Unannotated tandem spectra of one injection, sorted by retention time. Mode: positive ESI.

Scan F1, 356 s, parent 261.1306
(187.9223) 10
(203.0594) 7
(219.0497) 10
(237.0266) 7
(238.9971) 6
(256.9495) 6
(261.1291) 100

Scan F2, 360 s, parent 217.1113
(134.9626) 70
(176.9489) 73
(193.0006) 80
(195.0459) 87
(198.1044) 73
(204.0107) 100
(204.0667) 83
(206.1135) 93
(213.9531) 70
(214.0928) 87

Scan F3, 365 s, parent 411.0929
(171.0664) 6
(172.9966) 5
(208.9033) 8
(221.0179) 6
(279.1909) 5
(300.0543) 5
(347.0378) 6
(363.0072) 8
(382.0733) 5
(411.0948) 100

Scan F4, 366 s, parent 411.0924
(169.0554) 7
(231.0636) 10
(259.0820) 7
(268.8722) 7
(303.1313) 8
(337.2877) 6
(352.0651) 8
(404.9626) 9
(409.1880) 7
(411.0960) 100

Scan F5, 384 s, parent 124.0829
(84.9365) 5
(124.0865) 100

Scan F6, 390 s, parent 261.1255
(123.0109) 58
(156.9862) 73
(171.1131) 100
(190.9677) 61
(219.1125) 100
(221.2064) 58
(225.1402) 91
(237.0312) 67
(244.1173) 76
(250.1514) 94

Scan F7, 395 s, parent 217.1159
(99.9848) 47
(119.9604) 55
(146.0755) 97
(148.1092) 70
(151.9356) 40
(151.9789) 50
(153.0243) 100
(157.0475) 58
(191.0919) 43
(205.0550) 55

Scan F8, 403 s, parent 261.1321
(143.0833) 7
(160.0575) 10
(178.0207) 11
(203.0486) 5
(261.1294) 100

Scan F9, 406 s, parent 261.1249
(84.0799) 81
(155.1106) 69
(214.9549) 59
(225.0394) 62
(245.2294) 50
(250.0318) 100
(250.1439) 75

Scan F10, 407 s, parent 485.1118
(149.0452) 5
(153.0582) 5
(207.0347) 6
(209.0090) 6
(225.0396) 7
(225.0596) 5
(357.2151) 5
(362.9721) 6
(467.0249) 5
(485.1127) 100

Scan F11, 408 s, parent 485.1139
(137.0295) 4
(224.0620) 5
(265.1565) 4
(300.0836) 4
(301.0491) 5
(327.1830) 5
(372.9479) 5
(403.2408) 4
(483.0236) 6
(485.1106) 100

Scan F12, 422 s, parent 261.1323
(200.9780) 7
(220.0320) 13
(222.9960) 5
(261.1302) 100

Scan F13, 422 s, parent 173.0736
(112.0407) 81
(126.9690) 77
(131.9305) 100
(133.9289) 52
(139.1505) 77
(148.9469) 68
(149.9435) 68

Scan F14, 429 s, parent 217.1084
(151.9428) 97
(181.1540) 100

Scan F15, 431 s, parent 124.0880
(84.0449) 7
(124.0857) 100

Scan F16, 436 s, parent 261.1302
(171.0759) 6
(224.0455) 6
(261.1310) 100

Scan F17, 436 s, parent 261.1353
(95.0875) 100
(195.9073) 63
(216.1358) 63

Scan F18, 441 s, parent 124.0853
(102.9591) 3
(124.0868) 100

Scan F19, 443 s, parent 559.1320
(220.2012) 10
(227.0371) 8
(253.0983) 7
(357.0603) 7
(371.0941) 8
(374.0823) 10
(375.0877) 9
(405.7614) 8
(534.0336) 8
(559.1302) 100

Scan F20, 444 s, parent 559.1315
(223.0710) 4
(225.0472) 3
(299.0723) 4
(301.0518) 4
(372.1143) 4
(373.0981) 5
(374.0959) 3
(521.2368) 4
(557.2945) 3
(559.1334) 100

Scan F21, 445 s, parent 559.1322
(223.0600) 3
(225.0600) 4
(226.0542) 2
(231.0635) 2
(302.0583) 3
(373.0957) 6
(374.3131) 3
(431.2025) 2
(451.5103) 2
(559.1297) 100

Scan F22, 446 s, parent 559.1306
(197.2092) 3
(224.0574) 7
(225.0350) 4
(227.0430) 5
(363.0125) 5
(372.1003) 7
(373.1110) 6
(374.0859) 4
(488.7299) 4
(559.1301) 100

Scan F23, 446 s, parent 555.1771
(223.0643) 100
(281.0555) 21
(297.0786) 32
(299.0636) 33
(355.0809) 35
(356.0725) 33
(357.0747) 31
(371.1045) 40
(372.1026) 31
(373.0883) 22

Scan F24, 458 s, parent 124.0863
(112.9533) 3
(124.0862) 100

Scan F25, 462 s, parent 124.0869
(112.0434) 5
(124.0858) 100

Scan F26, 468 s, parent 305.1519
(80.9468) 9
(99.0485) 13
(163.9087) 7
(244.9856) 7
(303.1392) 16
(305.1560) 100

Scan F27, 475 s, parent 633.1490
(223.0617) 8
(233.0286) 8
(299.0863) 7
(308.2452) 7
(357.0812) 7
(373.1009) 17
(431.0789) 6
(447.1074) 11
(549.9916) 6
(633.1461) 100

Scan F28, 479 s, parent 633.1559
(223.0865) 14
(225.0387) 11
(225.0609) 11
(227.0544) 8
(288.0083) 9
(297.7988) 6
(306.0109) 6
(371.0817) 7
(618.3870) 6
(633.1501) 100

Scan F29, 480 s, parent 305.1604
(82.0278) 3
(167.9955) 6
(209.2145) 4
(241.9769) 4
(244.1445) 4
(303.1267) 4
(305.1579) 100

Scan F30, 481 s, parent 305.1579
(80.9519) 6
(120.9907) 6
(184.8826) 7
(237.1848) 6
(247.0980) 7
(261.1395) 6
(288.1610) 5
(299.8875) 8
(305.1559) 100

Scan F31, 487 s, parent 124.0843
(81.0687) 4
(84.0627) 5
(106.0359) 4
(107.0598) 5
(124.0867) 100

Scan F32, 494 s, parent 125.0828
(84.0566) 8
(92.9490) 6
(125.0815) 100

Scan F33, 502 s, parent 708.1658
(184.9080) 87
(204.0686) 61
(276.0529) 68
(301.0607) 71
(329.1190) 76
(431.0963) 66
(435.6547) 84
(537.9112) 61
(612.5938) 61
(704.7947) 100

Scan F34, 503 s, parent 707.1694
(157.0993) 8
(173.0790) 10
(224.0583) 7
(226.0444) 7
(299.0573) 9
(373.0983) 8
(424.7312) 10
(446.1300) 8
(621.0185) 8
(707.1733) 100

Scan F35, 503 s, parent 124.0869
(123.0907) 10
(123.9668) 3
(124.0861) 100

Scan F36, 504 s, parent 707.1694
(225.0432) 3
(297.0781) 4
(299.0544) 2
(301.0569) 4
(359.0387) 2
(371.0906) 2
(372.1011) 5
(373.0987) 3
(448.1146) 2
(707.1689) 100

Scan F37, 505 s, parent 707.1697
(135.1202) 4
(225.0372) 4
(297.0797) 3
(355.0764) 4
(356.0758) 4
(357.0656) 3
(373.0995) 4
(423.1337) 3
(446.1267) 5
(707.1697) 100

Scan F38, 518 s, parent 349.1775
(123.0776) 39
(128.9581) 78
(151.0983) 54
(179.1038) 49
(190.1025) 59
(218.9687) 41
(229.0333) 63
(292.2412) 46
(347.1760) 100

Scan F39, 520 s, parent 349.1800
(193.1304) 75
(246.0973) 100
(321.8443) 50

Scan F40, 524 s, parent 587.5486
(151.1308) 6
(184.8916) 8
(250.9196) 6
(253.0952) 6
(365.0166) 8
(368.9916) 6
(491.7731) 6
(542.6393) 7
(586.0391) 14
(587.5534) 100

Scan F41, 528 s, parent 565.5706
(281.2910) 16
(282.2791) 41
(283.2866) 5
(299.3040) 5
(300.3109) 5
(309.3220) 9
(310.3111) 48
(311.3076) 8
(327.3375) 16
(565.5664) 100

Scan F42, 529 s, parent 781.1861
(153.0919) 7
(166.1295) 8
(209.9086) 7
(372.0998) 13
(373.0912) 13
(447.1166) 16
(777.6677) 8
(778.9935) 7
(779.5281) 7
(781.1898) 100

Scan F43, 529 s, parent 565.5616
(281.3045) 6
(282.2451) 5
(282.2784) 83
(283.2902) 10
(299.3052) 25
(309.3226) 19
(310.3096) 100
(311.3148) 32
(327.3392) 12
(565.5677) 88

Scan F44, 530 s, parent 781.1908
(223.0632) 5
(301.0613) 7
(355.0681) 7
(359.0258) 8
(371.0755) 6
(371.1037) 5
(447.1062) 6
(456.7497) 6
(779.3525) 6
(781.1920) 100

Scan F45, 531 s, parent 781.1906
(223.0619) 7
(262.2046) 7
(285.0074) 8
(356.0696) 13
(372.1038) 7
(410.0258) 8
(445.1187) 7
(592.1315) 8
(718.4111) 7
(781.1862) 100

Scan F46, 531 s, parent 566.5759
(281.2997) 17
(282.2776) 100
(283.2859) 19
(299.3146) 15
(309.3235) 17
(310.3111) 89
(311.3127) 27
(327.3347) 17
(328.3416) 6
(566.5753) 54

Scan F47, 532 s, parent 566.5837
(281.2956) 33
(282.2772) 100
(283.2807) 7
(299.3069) 16
(300.3091) 4
(309.3242) 7
(310.3085) 59
(311.3099) 19
(327.3346) 15
(563.3831) 5

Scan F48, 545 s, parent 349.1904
(177.1128) 63
(193.0381) 56
(203.0891) 81
(303.1528) 50
(305.1617) 87
(329.2906) 87
(347.1843) 100
(347.2449) 94

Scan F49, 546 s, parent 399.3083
(161.0065) 6
(184.8792) 7
(187.1460) 7
(190.8992) 7
(261.0219) 7
(311.9492) 7
(380.2665) 10
(397.3285) 8
(397.3796) 11
(399.3109) 100

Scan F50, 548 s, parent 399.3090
(178.8976) 8
(186.9564) 7
(204.8973) 6
(215.0890) 9
(234.9636) 6
(291.9293) 7
(292.9401) 7
(326.9765) 7
(368.0114) 13
(399.3060) 100

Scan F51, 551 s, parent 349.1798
(89.0626) 3
(93.0711) 4
(149.1299) 3
(179.0531) 4
(191.9022) 3
(209.1225) 3
(235.1269) 5
(294.0843) 3
(347.1784) 6
(349.1823) 100

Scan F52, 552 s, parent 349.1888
(89.0636) 9
(209.0793) 9
(217.0592) 7
(287.1377) 4
(347.1913) 8
(349.1854) 100

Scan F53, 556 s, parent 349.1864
(160.1131) 5
(190.0880) 3
(231.0616) 3
(310.3440) 7
(347.0211) 3
(347.1340) 4
(347.1666) 6
(349.1839) 100

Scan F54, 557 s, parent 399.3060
(115.9614) 9
(143.9659) 8
(190.9078) 9
(199.0766) 6
(208.9145) 7
(304.9762) 7
(367.9961) 6
(388.0023) 8
(397.2937) 11
(399.3092) 100

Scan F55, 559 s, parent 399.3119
(115.9639) 85
(177.0026) 85
(179.1069) 96
(212.9207) 96
(246.9331) 85
(282.0690) 100
(309.9561) 100
(316.9472) 96
(391.1837) 100
(393.9508) 92

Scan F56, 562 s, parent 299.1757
(138.0802) 8
(162.9054) 10
(205.1402) 7
(223.1355) 7
(253.1769) 6
(257.9139) 7
(263.2307) 9
(281.2041) 7
(297.1390) 7
(299.1797) 100

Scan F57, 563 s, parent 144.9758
(80.9395) 9
(98.0563) 6
(116.9514) 5
(121.9656) 100
(123.9641) 13
(131.9633) 12

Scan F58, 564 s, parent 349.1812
(151.1018) 7
(221.1145) 5
(256.9659) 4
(292.1558) 4
(293.1312) 4
(347.1444) 4
(349.1844) 100

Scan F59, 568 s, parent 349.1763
(113.0964) 94
(127.1262) 81
(151.0927) 83
(183.0545) 75
(196.0637) 50
(292.1339) 56
(310.1392) 100
(347.1616) 81
(347.2130) 72
(347.2965) 58

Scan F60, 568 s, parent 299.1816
(147.0508) 6
(148.9587) 4
(195.1387) 7
(253.1831) 5
(253.1985) 7
(263.1265) 4
(297.1267) 5
(299.1837) 100

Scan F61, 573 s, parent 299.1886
(89.0528) 52
(121.0646) 52
(133.0810) 42
(190.1007) 48
(253.1771) 100
(280.2344) 38
(283.1759) 46

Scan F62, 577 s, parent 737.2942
(138.1070) 10
(173.0846) 11
(244.1650) 7
(400.8414) 8
(401.0013) 9
(457.2559) 9
(549.1284) 7
(563.3878) 8
(569.3820) 100
(570.3873) 30

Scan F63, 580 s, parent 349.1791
(208.0926) 2
(345.0948) 3
(349.1823) 100

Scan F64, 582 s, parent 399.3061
(159.9793) 11
(173.0715) 11
(190.8991) 24
(192.0342) 8
(247.9309) 12
(354.9786) 8
(378.0112) 15
(379.8322) 11
(397.2908) 12
(399.3108) 100

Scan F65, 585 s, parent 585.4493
(197.0801) 6
(211.1058) 5
(221.1778) 6
(337.1055) 5
(375.1007) 4
(416.0991) 5
(453.0442) 5
(543.0063) 5
(583.2794) 4
(585.4505) 100

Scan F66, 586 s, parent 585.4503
(82.9463) 3
(129.9847) 3
(167.1054) 4
(217.1047) 3
(415.1959) 3
(473.1934) 4
(529.3901) 4
(583.2756) 4
(583.3064) 5
(585.4496) 100

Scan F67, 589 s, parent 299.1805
(124.0858) 9
(144.0797) 7
(186.9778) 6
(211.2464) 6
(253.1739) 19
(253.2067) 8
(262.2254) 11
(267.9264) 7
(297.2512) 7
(299.1822) 100

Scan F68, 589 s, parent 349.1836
(121.0882) 5
(130.0006) 5
(132.9865) 4
(179.1082) 5
(195.1150) 4
(260.1181) 5
(260.9687) 4
(333.1938) 5
(347.1692) 11
(349.1832) 100

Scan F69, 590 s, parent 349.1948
(90.9751) 21
(158.9831) 43
(237.1178) 49
(295.6783) 41
(304.9084) 44
(347.1682) 100
(347.6637) 28

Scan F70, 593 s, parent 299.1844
(129.9948) 5
(132.9892) 5
(153.0476) 5
(197.9728) 6
(213.1574) 5
(247.9084) 6
(253.0341) 6
(253.1721) 6
(283.1698) 13
(299.1820) 100

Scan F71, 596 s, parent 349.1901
(138.9776) 6
(233.1139) 5
(277.1208) 5
(303.1915) 7
(333.2117) 7
(347.1520) 6
(347.1862) 11
(349.1880) 100

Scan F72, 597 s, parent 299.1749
(133.0808) 100
(136.9542) 53
(147.0963) 58
(212.8784) 45
(239.0862) 58
(255.1259) 58
(272.1152) 63
(280.2376) 70
(297.0865) 78
(297.1561) 65

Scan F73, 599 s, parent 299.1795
(74.9337) 10
(90.9798) 8
(132.9838) 7
(143.0651) 7
(158.9525) 6
(177.0444) 6
(183.0702) 7
(253.1767) 6
(253.1920) 8
(299.1812) 100

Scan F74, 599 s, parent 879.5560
(120.9470) 11
(197.0687) 7
(217.1047) 100
(218.1077) 12
(305.0816) 7
(337.0288) 8
(371.1589) 8
(570.3679) 8
(711.0565) 8
(855.5963) 8

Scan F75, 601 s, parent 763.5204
(101.0716) 100
(268.1590) 7
(322.2061) 7
(360.7599) 7
(415.9339) 8
(415.9664) 8
(434.9502) 7
(473.9700) 8
(612.9130) 10
(699.5145) 8

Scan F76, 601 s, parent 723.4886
(439.2031) 3
(495.2638) 7
(496.2715) 3
(551.3298) 7
(607.3907) 4
(663.4552) 10
(664.4512) 7
(685.4371) 100
(686.4369) 39
(687.4421) 5

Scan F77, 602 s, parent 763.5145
(101.0702) 100
(102.0780) 10
(297.2292) 9
(301.0226) 9
(351.8948) 8
(539.2563) 8
(623.3446) 10
(664.4592) 9
(753.5132) 8
(760.3306) 14

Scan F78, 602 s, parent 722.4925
(439.2015) 7
(495.2635) 8
(551.3249) 11
(552.3260) 6
(607.3975) 9
(608.4011) 5
(663.4573) 16
(664.4496) 8
(685.4371) 100
(686.4363) 34

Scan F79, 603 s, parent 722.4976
(383.1431) 4
(439.2031) 8
(495.2596) 6
(551.3288) 10
(552.3331) 4
(607.3842) 9
(663.4529) 13
(664.4546) 8
(685.4388) 100
(686.4437) 29

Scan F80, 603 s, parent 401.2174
(117.9622) 15
(173.1365) 10
(278.0838) 12
(340.6539) 9
(352.6746) 47
(353.1794) 12
(353.6822) 23
(354.1905) 9
(378.1944) 10
(399.3068) 100

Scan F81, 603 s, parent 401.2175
(115.9619) 16
(116.9695) 15
(177.9789) 17
(278.0752) 15
(352.6766) 100
(353.1837) 26
(353.6725) 12
(354.1802) 17
(387.0038) 17
(399.3076) 92

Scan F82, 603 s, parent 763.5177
(101.0708) 100
(313.1922) 8
(336.7272) 10
(357.8944) 7
(363.9204) 7
(447.2987) 8
(532.3576) 7
(738.4783) 9
(761.5499) 12
(761.8822) 7

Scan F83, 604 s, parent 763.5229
(101.0411) 6
(101.0714) 100
(102.0747) 16
(279.1815) 6
(307.6995) 6
(307.9544) 6
(512.6900) 7
(658.9647) 6
(681.4608) 6
(763.5217) 9

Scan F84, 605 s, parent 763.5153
(101.0705) 100
(255.1604) 6
(409.2693) 8
(448.9673) 6
(461.2933) 5
(554.3620) 7
(554.8643) 5
(570.7164) 7
(583.3940) 6
(612.4129) 6

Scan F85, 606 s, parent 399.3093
(115.9702) 12
(194.9733) 11
(226.9531) 10
(253.0410) 7
(329.9528) 11
(352.6801) 13
(357.9843) 9
(360.1892) 8
(367.9993) 10
(399.3065) 100

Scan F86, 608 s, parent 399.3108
(115.9646) 18
(203.0499) 6
(211.0902) 7
(251.9220) 7
(305.9862) 5
(353.1858) 5
(377.9963) 14
(397.2002) 9
(397.2843) 6
(399.3089) 100

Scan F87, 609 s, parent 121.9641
(121.9643) 100
(122.0751) 14
(122.0931) 7

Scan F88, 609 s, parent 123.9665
(83.0604) 38
(107.0469) 36
(123.9649) 100

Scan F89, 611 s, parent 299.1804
(121.1003) 6
(135.0043) 5
(139.0740) 4
(195.1218) 5
(197.1139) 6
(237.1432) 7
(253.1869) 10
(259.0403) 7
(283.1752) 5
(299.1834) 100

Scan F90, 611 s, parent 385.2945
(80.9465) 13
(96.0208) 9
(112.0760) 8
(132.9887) 9
(173.0807) 7
(195.0655) 8
(325.0530) 7
(383.1484) 7
(383.3134) 13
(385.2897) 100

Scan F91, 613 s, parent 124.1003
(83.0595) 100
(107.0611) 35
(116.9740) 46

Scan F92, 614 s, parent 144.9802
(103.9538) 3
(121.9660) 100
(131.9602) 37
(132.9624) 3
(138.9498) 3
(144.9834) 34

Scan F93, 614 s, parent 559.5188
(117.9565) 9
(155.0642) 6
(196.0740) 9
(255.1284) 6
(321.1330) 6
(329.2027) 8
(393.0210) 6
(557.3044) 8
(557.3949) 11
(559.5196) 100

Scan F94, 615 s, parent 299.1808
(147.0031) 5
(150.1022) 11
(158.1000) 5
(198.1109) 6
(217.0712) 5
(236.8978) 5
(253.1604) 10
(253.1858) 9
(297.1553) 5
(299.1840) 100

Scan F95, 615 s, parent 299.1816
(89.0528) 7
(162.9127) 4
(182.9915) 6
(187.9485) 9
(189.8983) 6
(190.8983) 4
(229.1335) 5
(253.1756) 4
(299.1852) 100

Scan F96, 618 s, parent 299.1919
(129.9848) 42
(164.1436) 43
(184.8878) 37
(253.1739) 100
(254.1749) 83
(283.1789) 30

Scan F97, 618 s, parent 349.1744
(80.9461) 47
(120.9863) 49
(179.9779) 42
(200.9998) 64
(283.0221) 36
(291.1187) 40
(343.9849) 36
(347.1760) 100
(347.2572) 78

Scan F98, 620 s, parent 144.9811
(114.9557) 5
(119.9718) 2
(121.9660) 100
(122.0259) 2
(123.9686) 2
(131.9616) 15
(132.9787) 1
(133.9757) 1
(144.9809) 29

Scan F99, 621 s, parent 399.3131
(115.9620) 12
(161.0245) 10
(247.9354) 7
(265.1397) 15
(323.2053) 7
(331.9561) 14
(352.6734) 7
(397.1726) 7
(397.3145) 14
(399.3083) 100

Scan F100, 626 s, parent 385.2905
(105.0282) 9
(125.0611) 8
(132.9850) 8
(137.0525) 14
(171.0416) 7
(338.3469) 8
(383.1766) 6
(383.2026) 6
(383.2768) 19
(385.2934) 100

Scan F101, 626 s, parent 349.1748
(132.9862) 29
(251.1718) 26
(284.9405) 36
(302.9652) 30
(303.1910) 35
(304.1183) 24
(347.1555) 100

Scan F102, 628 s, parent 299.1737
(129.9869) 100
(185.8856) 30
(199.1253) 35
(207.1014) 38
(212.1164) 27
(240.9724) 29
(252.0029) 27
(297.1738) 27
(297.2092) 25

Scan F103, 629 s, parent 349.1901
(120.9859) 6
(172.0341) 6
(187.9486) 5
(191.0314) 5
(223.9651) 6
(283.1573) 6
(306.1717) 6
(328.9616) 8
(347.1720) 15
(349.1854) 100

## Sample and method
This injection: blank or medium control
